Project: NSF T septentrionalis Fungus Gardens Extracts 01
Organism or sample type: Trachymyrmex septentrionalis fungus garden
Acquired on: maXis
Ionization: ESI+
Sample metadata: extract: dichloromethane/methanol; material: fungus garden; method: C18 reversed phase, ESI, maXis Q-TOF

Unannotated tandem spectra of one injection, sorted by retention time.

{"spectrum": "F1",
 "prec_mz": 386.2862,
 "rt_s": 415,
 "ms2": [[181.0516, 11], [214.0808, 12], [215.1373, 10], [217.0783, 18], [227.0967, 44], [231.0897, 12], [237.1506, 12], [245.1047, 53], [246.1141, 21], [255.1652, 40], [256.2628, 9], [259.1255, 17], [266.0442, 9], [271.1350, 15], [273.0669, 12], [273.1723, 69], [281.1052, 11], [283.1546, 54], [284.1132, 12], [284.1574, 10], [289.2527, 9], [301.1700, 100], [302.1764, 14], [303.1692, 9], [306.1613, 10], [313.0641, 9], [317.1277, 9], [319.1803, 66], [324.1726, 11], [325.3531, 9], [331.1573, 12], [337.1901, 17], [356.2056, 9], [357.2135, 11], [372.2389, 9], [384.2171, 10]]}

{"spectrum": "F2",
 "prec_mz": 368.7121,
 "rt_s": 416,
 "ms2": [[237.2045, 22], [240.1334, 36], [249.0766, 22], [273.1480, 25], [274.1611, 23], [281.3004, 25], [293.2556, 24], [295.1461, 22], [296.6892, 28], [311.6743, 51], [312.1789, 55], [313.6870, 49], [329.7018, 36], [331.7077, 28], [338.1151, 23], [343.7046, 32], [345.6961, 42], [349.2200, 22], [360.6981, 33], [361.2079, 38], [363.1951, 22], [368.7073, 100]]}

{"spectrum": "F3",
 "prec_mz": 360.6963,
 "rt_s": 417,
 "ms2": [[215.2372, 24], [228.0354, 26], [231.1090, 21], [258.7182, 21], [263.2232, 28], [266.1482, 43], [281.1516, 37], [283.1273, 26], [294.1715, 25], [295.1529, 40], [304.1612, 39], [315.6795, 24], [319.1674, 29], [333.1870, 37], [337.1774, 38], [337.6888, 33], [354.0902, 21], [360.6956, 100]]}

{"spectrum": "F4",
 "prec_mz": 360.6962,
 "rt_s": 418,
 "ms2": [[210.1135, 15], [238.1380, 17], [257.1434, 36], [265.1169, 19], [266.1467, 23], [272.1452, 30], [276.9904, 31], [286.1482, 17], [304.1563, 61], [319.1701, 24], [321.1534, 18], [327.1272, 16], [337.1791, 52], [338.1761, 17], [345.6947, 25], [349.1739, 15], [351.6885, 31], [360.6926, 100]]}

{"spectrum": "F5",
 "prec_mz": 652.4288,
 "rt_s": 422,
 "ms2": [[183.0728, 18], [210.1272, 17], [212.1047, 23], [213.1155, 10], [222.0943, 17], [232.1779, 13], [236.1974, 10], [240.0932, 22], [243.0599, 11], [250.2128, 10], [258.1453, 12], [266.1477, 13], [266.2114, 26], [273.1715, 13], [278.2275, 9], [310.2372, 17], [311.1686, 24], [321.1558, 34], [323.2828, 11], [333.2164, 14], [335.2336, 18], [339.1648, 14], [339.1940, 11], [349.3338, 9], [351.2492, 12], [394.2707, 67], [395.2752, 26], [396.2899, 10], [404.2541, 100], [405.2560, 9], [422.2689, 51], [475.3326, 11], [476.3201, 9], [503.3242, 14], [552.4525, 12], [634.4064, 20]]}

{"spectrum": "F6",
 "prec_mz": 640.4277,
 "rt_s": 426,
 "ms2": [[184.0761, 10], [186.1500, 12], [198.1265, 8], [226.1206, 32], [231.1696, 29], [232.1779, 7], [238.2166, 12], [239.2196, 8], [255.2314, 10], [264.1367, 8], [266.2115, 100], [267.2177, 25], [273.1802, 9], [277.2268, 10], [279.2025, 7], [281.1600, 20], [284.2212, 49], [295.2380, 35], [309.1644, 9], [323.2339, 97], [324.2336, 27], [382.2690, 14], [392.2542, 69], [393.2573, 14], [394.2427, 10], [397.3102, 8], [409.2818, 8], [410.2663, 91], [411.2641, 8], [427.2947, 21], [441.2567, 7], [463.3278, 18], [481.3441, 24], [491.3208, 15], [492.3225, 11], [509.3365, 10]]}

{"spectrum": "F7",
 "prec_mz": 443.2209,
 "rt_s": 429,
 "ms2": [[172.0406, 9], [175.0141, 8], [184.0435, 58], [184.0958, 6], [186.0547, 7], [210.0586, 91], [211.0609, 6], [212.0548, 11], [228.0690, 98], [229.0722, 13], [243.0738, 10], [243.1173, 8], [249.0195, 6], [254.0215, 6], [254.1796, 20], [255.1770, 7], [258.0891, 10], [270.0761, 15], [272.0562, 16], [298.1096, 13], [308.3075, 7], [313.1080, 7], [316.2516, 9], [320.1275, 12], [320.2397, 7], [324.2166, 7], [326.1368, 11], [331.1319, 17], [340.3279, 6], [351.1772, 11], [356.0860, 6], [382.2049, 100], [383.2033, 28], [384.2078, 9], [385.2092, 9], [435.2449, 7]]}

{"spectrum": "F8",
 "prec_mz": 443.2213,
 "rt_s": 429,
 "ms2": [[175.0148, 7], [176.0211, 8], [184.0423, 32], [191.1437, 7], [198.0601, 15], [210.0597, 85], [212.0567, 17], [228.0685, 87], [241.1680, 6], [246.0110, 9], [249.0078, 6], [251.1264, 6], [256.0604, 13], [264.0211, 7], [267.2885, 11], [271.0722, 9], [272.0602, 22], [275.0789, 10], [276.1884, 8], [284.0964, 8], [303.1443, 10], [312.1211, 8], [325.2300, 6], [331.1280, 25], [332.1371, 7], [337.1847, 7], [341.1639, 6], [346.2762, 7], [382.2053, 100], [383.2065, 28], [384.2063, 9], [388.1948, 8], [395.1643, 6], [404.1852, 7], [405.2261, 7], [441.3264, 13]]}

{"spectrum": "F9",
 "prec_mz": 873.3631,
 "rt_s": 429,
 "ms2": [[404.1862, 76], [405.1892, 17], [406.1911, 3], [448.1764, 100], [449.1790, 19], [450.1755, 6]]}

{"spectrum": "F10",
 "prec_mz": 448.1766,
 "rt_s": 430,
 "ms2": [[186.0388, 6], [186.2051, 3], [192.9560, 5], [200.1465, 4], [212.0537, 5], [232.0421, 8], [239.1531, 4], [240.1505, 5], [248.1618, 3], [264.0224, 3], [274.0648, 5], [275.0854, 3], [277.0941, 6], [297.1416, 6], [316.1531, 3], [325.2716, 5], [329.2060, 5], [340.2965, 3], [362.0585, 5], [364.2454, 4], [377.1453, 4], [378.1978, 4], [379.1232, 5], [383.2025, 5], [385.2255, 4], [387.1137, 5], [388.2325, 4], [391.2714, 3], [393.2599, 5], [404.1862, 100], [405.1850, 22], [406.1873, 4], [410.3374, 4], [421.1521, 6], [429.3087, 4], [448.1785, 63]]}

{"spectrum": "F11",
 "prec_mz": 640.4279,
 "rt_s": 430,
 "ms2": [[185.1661, 9], [199.1084, 10], [210.0877, 9], [216.1328, 17], [231.1689, 16], [244.1262, 41], [266.2111, 82], [267.2162, 16], [284.2217, 35], [285.2225, 7], [307.2454, 6], [325.2469, 54], [326.2507, 16], [335.2302, 29], [336.2285, 8], [353.2432, 50], [354.2531, 12], [375.2289, 6], [382.2751, 6], [392.2520, 53], [393.2618, 17], [394.2404, 8], [404.1819, 6], [409.2817, 6], [410.2652, 100], [411.2662, 25], [412.2616, 6], [427.2869, 33], [428.2860, 18], [440.2442, 8], [463.3361, 10], [464.3350, 7], [481.3373, 43], [482.3444, 15], [509.3373, 6], [527.3438, 10]]}

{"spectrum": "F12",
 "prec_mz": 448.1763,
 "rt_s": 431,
 "ms2": [[187.1069, 2], [205.1054, 1], [209.9869, 2], [210.0559, 3], [210.0931, 2], [217.1638, 2], [219.1761, 3], [229.1085, 2], [232.0483, 4], [234.0746, 4], [237.0833, 3], [243.1342, 2], [245.0705, 2], [247.1205, 1], [248.1221, 3], [251.1620, 2], [253.1352, 3], [274.0547, 2], [275.1240, 2], [283.0751, 2], [294.0279, 2], [300.2247, 2], [303.1533, 1], [315.2246, 2], [319.0832, 3], [320.2829, 3], [389.1020, 1], [404.1845, 47], [405.1887, 20], [406.1940, 5], [407.1050, 3], [438.1680, 2], [448.1758, 100]]}

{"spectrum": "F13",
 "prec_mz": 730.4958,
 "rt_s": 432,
 "ms2": [[240.0992, 18], [245.1872, 20], [256.1302, 28], [263.1410, 27], [270.1438, 20], [284.2575, 36], [292.2267, 26], [294.2464, 24], [298.2340, 23], [310.2390, 16], [312.2524, 100], [313.2561, 21], [314.2589, 11], [361.2500, 13], [363.2658, 60], [367.2606, 24], [381.2721, 52], [382.2762, 18], [404.1861, 26], [422.3024, 15], [432.2897, 19], [448.1754, 84], [448.2831, 15], [449.1781, 11], [450.1745, 14], [450.2950, 64], [451.2996, 39], [458.3250, 16], [466.2891, 33], [467.2867, 16], [468.3064, 59], [469.3084, 22], [483.3177, 16], [484.3047, 13], [486.3235, 11], [567.3663, 23]]}

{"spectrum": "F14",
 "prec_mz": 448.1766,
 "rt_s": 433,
 "ms2": [[210.0559, 2], [232.0407, 7], [234.0346, 2], [249.2478, 2], [250.0383, 2], [254.0352, 2], [271.2075, 2], [311.1328, 1], [326.2706, 2], [327.3029, 2], [348.1801, 3], [365.1455, 2], [393.1895, 2], [404.1842, 70], [405.1896, 19], [406.1896, 5], [448.1743, 100]]}

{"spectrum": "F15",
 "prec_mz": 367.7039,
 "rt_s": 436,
 "ms2": [[205.0283, 16], [247.1199, 15], [264.1490, 13], [267.1641, 13], [268.1438, 13], [273.1564, 47], [283.1592, 14], [287.1525, 22], [288.1595, 21], [290.1710, 15], [291.2415, 16], [294.1507, 16], [302.1566, 17], [305.1401, 21], [310.6677, 40], [321.1708, 16], [329.6941, 14], [336.6890, 22], [347.2025, 36], [348.2023, 18], [358.6986, 34], [359.2161, 16], [359.6942, 21], [365.2079, 14], [367.7059, 100]]}

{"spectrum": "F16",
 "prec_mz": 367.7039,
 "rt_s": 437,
 "ms2": [[222.0857, 12], [236.1829, 12], [238.1264, 17], [249.1485, 14], [261.0733, 12], [277.0798, 12], [287.1399, 15], [296.2099, 12], [302.1585, 12], [328.6973, 12], [330.6855, 18], [340.2175, 15], [345.1954, 13], [346.1969, 16], [347.2014, 28], [349.1448, 12], [359.2024, 20], [361.7069, 39], [362.1578, 13], [365.2122, 26], [367.7032, 100]]}

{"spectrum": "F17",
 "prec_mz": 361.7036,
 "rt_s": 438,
 "ms2": [[225.0811, 16], [233.1510, 100], [234.1637, 18], [240.1932, 24], [251.0991, 13], [253.1867, 13], [255.2113, 54], [256.2107, 12], [280.1081, 12], [283.2604, 27], [300.1262, 12], [304.6660, 22], [305.1651, 27], [306.1921, 13], [314.2151, 15], [321.1799, 14], [324.6881, 12], [337.1749, 16], [338.7021, 22], [339.2065, 20], [340.3202, 47], [343.1638, 15], [347.1967, 23], [353.2011, 14]]}

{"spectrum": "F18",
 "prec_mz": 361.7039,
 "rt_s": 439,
 "ms2": [[173.1335, 12], [174.1446, 14], [213.1616, 19], [216.1800, 16], [219.1259, 13], [233.1551, 100], [234.1579, 27], [255.2088, 22], [257.1369, 15], [260.1747, 14], [263.0877, 19], [265.2414, 23], [275.1620, 22], [278.1120, 14], [279.1215, 17], [283.1707, 17], [283.2611, 48], [289.0850, 14], [292.2524, 13], [294.0948, 15], [302.1996, 19], [305.1687, 18], [317.0860, 18], [323.2000, 17], [326.2003, 12], [335.2072, 27], [337.6967, 19], [339.1952, 28], [340.3232, 27], [343.6832, 17], [345.1978, 17], [357.1955, 13], [358.1795, 14], [359.2484, 30], [359.2777, 21], [361.7029, 72]]}

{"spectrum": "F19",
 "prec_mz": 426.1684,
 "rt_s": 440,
 "ms2": [[177.1049, 6], [194.1071, 4], [202.0674, 4], [207.0065, 8], [209.0197, 6], [213.1274, 4], [218.0387, 5], [219.0046, 39], [220.9948, 7], [229.1566, 3], [231.1045, 6], [234.0151, 100], [235.0110, 8], [236.0065, 3], [237.0163, 6], [247.0000, 27], [248.0079, 5], [249.0040, 4], [259.1803, 7], [262.0106, 82], [263.0102, 5], [264.0171, 7], [265.0155, 4], [272.0520, 9], [299.0663, 27], [301.0811, 21], [316.0947, 38], [317.0939, 12], [329.0760, 32], [330.0795, 6], [330.1021, 5], [344.0875, 97], [344.2113, 3], [345.0884, 14], [347.1031, 4], [426.1669, 12]]}

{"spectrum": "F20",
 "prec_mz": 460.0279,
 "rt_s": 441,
 "ms2": [[191.0630, 28], [192.0647, 3], [201.0453, 2], [203.0641, 6], [219.0584, 14], [231.0585, 53], [232.0612, 5], [233.0742, 19], [247.0531, 100], [248.0591, 13], [249.0519, 5], [262.0774, 12], [263.0762, 3]]}

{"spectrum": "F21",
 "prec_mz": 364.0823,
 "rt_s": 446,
 "ms2": [[169.9836, 5], [170.1023, 7], [180.0700, 8], [182.0941, 6], [183.0834, 10], [197.0462, 11], [197.0907, 9], [218.1936, 17], [236.1994, 68], [237.2031, 19], [238.2062, 5], [245.0541, 9], [260.0193, 91], [261.0255, 8], [262.0194, 11], [266.2480, 5], [268.0664, 8], [274.0730, 6], [280.1239, 7], [283.2586, 24], [284.2672, 6], [286.0373, 100], [287.0404, 19], [288.0213, 14], [295.1246, 6], [307.2833, 9], [317.2540, 6], [341.3171, 11], [342.1209, 5], [349.2112, 9], [353.2323, 8], [360.1351, 7], [361.2081, 6], [361.2731, 5], [362.1726, 6], [364.0819, 77]]}

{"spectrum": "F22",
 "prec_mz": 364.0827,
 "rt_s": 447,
 "ms2": [[165.0649, 5], [181.0626, 8], [199.0103, 5], [204.7789, 5], [218.1892, 19], [219.1763, 10], [236.1986, 100], [237.1998, 18], [239.2077, 5], [246.0791, 7], [257.2225, 6], [260.0163, 30], [260.1701, 8], [261.0262, 8], [262.0170, 4], [283.2698, 5], [284.2587, 4], [286.0360, 59], [287.0372, 5], [288.0302, 6], [302.1964, 12], [303.2329, 6], [309.2667, 5], [322.2057, 6], [333.1739, 5], [334.2013, 5], [340.3196, 5], [340.3565, 4], [345.1408, 6], [349.2002, 5], [353.1094, 5], [357.2628, 5], [359.1310, 10], [362.1902, 4], [362.3517, 5], [364.0856, 22]]}

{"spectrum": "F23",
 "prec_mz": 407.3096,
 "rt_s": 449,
 "ms2": [[192.1089, 4], [209.1857, 6], [223.1382, 5], [225.0922, 4], [241.1502, 20], [241.1805, 11], [242.1520, 6], [250.1878, 9], [255.1602, 12], [259.1571, 34], [260.1589, 11], [260.1894, 12], [265.1472, 5], [269.1912, 20], [269.6984, 15], [273.1777, 22], [277.1693, 16], [278.1993, 100], [278.3044, 7], [278.7040, 21], [279.1939, 8], [283.1572, 10], [287.2061, 82], [287.7063, 29], [287.8511, 4], [288.2085, 5], [291.1859, 7], [296.2101, 19], [296.7114, 5], [297.1745, 11], [297.2043, 7], [301.1622, 5], [304.1458, 5], [311.1873, 5], [315.1808, 9], [340.1203, 4]]}

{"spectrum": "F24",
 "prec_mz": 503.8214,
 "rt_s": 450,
 "ms2": [[280.1610, 2], [295.1685, 4], [302.6746, 3], [317.6804, 3], [318.1668, 4], [318.6687, 2], [365.7002, 5], [374.7106, 100], [375.2119, 31], [375.7115, 12], [376.2132, 3], [404.2184, 5], [446.2308, 2]]}

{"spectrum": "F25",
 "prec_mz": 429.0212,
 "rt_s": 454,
 "ms2": [[167.9944, 13], [168.9965, 2], [234.0410, 5], [235.0457, 3], [262.0345, 100], [263.0380, 14], [264.0335, 9]]}

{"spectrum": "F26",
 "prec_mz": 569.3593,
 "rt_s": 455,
 "ms2": [[198.0583, 2], [218.0493, 2], [221.0509, 2], [227.1221, 2], [237.1622, 2], [251.9936, 2], [262.2600, 2], [291.1149, 4], [303.1079, 3], [309.1961, 2], [319.1469, 2], [319.2733, 3], [342.1889, 3], [348.2572, 4], [365.1426, 2], [371.2643, 3], [375.2105, 4], [380.2195, 2], [426.2639, 4], [438.2647, 3], [456.2160, 2], [456.2733, 100], [457.2777, 26], [458.2762, 4], [461.3340, 4], [469.2524, 2], [492.7626, 2], [521.2852, 2], [534.1074, 2], [543.3438, 2], [553.3793, 2], [567.3144, 2], [569.3613, 61]]}

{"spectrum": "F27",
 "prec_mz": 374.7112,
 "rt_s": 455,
 "ms2": [[169.9735, 34], [185.0866, 36], [238.1331, 42], [277.2150, 36], [278.1238, 46], [278.2461, 38], [293.0515, 45], [294.1460, 69], [299.6713, 34], [300.1858, 34], [308.6668, 35], [321.6701, 42], [327.2085, 35], [327.6962, 57], [337.2088, 36], [340.3394, 38], [344.2195, 35], [346.6734, 36], [358.2426, 40], [361.2353, 36], [362.2311, 44], [368.2030, 48], [374.7143, 100]]}

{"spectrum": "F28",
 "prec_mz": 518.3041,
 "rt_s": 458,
 "ms2": [[184.0840, 6], [188.1431, 80], [189.1507, 13], [216.1332, 6], [221.1147, 5], [228.1017, 13], [254.1154, 15], [263.1957, 7], [278.0385, 6], [287.1367, 12], [288.1430, 11], [296.2110, 6], [308.1938, 8], [310.1809, 73], [310.6638, 7], [311.1847, 9], [331.1365, 6], [336.1950, 21], [343.7018, 6], [345.6922, 6], [363.3251, 6], [367.7123, 12], [391.2072, 21], [392.2087, 6], [393.2204, 6], [413.2569, 6], [414.2425, 100], [415.2480, 27], [416.2614, 5], [440.2564, 11], [461.2513, 5], [462.9901, 6], [480.2378, 6], [486.2968, 5], [492.2390, 6], [518.3031, 12]]}

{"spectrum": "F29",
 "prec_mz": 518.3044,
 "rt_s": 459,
 "ms2": [[183.0772, 11], [188.1437, 67], [189.1486, 23], [197.0597, 9], [209.9467, 6], [219.0070, 7], [232.0844, 8], [237.1563, 7], [253.1138, 7], [254.1122, 11], [283.1632, 14], [287.1429, 10], [309.1994, 9], [310.1780, 94], [311.1987, 15], [313.1602, 11], [317.1724, 7], [330.6750, 8], [336.1938, 26], [346.2380, 6], [351.0227, 7], [368.7289, 12], [369.2085, 8], [383.1098, 7], [391.1992, 8], [393.2077, 6], [412.2623, 9], [413.2982, 8], [414.2433, 100], [415.2468, 60], [416.2535, 8], [440.2629, 7], [448.2454, 7], [453.9576, 8], [458.2331, 6], [461.2397, 7]]}

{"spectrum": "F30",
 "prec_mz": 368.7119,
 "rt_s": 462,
 "ms2": [[271.1371, 7], [283.1648, 6], [283.2669, 16], [284.2017, 7], [287.1267, 5], [295.1563, 6], [307.2674, 8], [309.1895, 5], [311.6808, 7], [312.6817, 6], [316.2074, 14], [327.2034, 8], [329.6864, 6], [331.6989, 8], [344.6907, 7], [362.7084, 7], [366.2412, 100], [368.7126, 29]]}
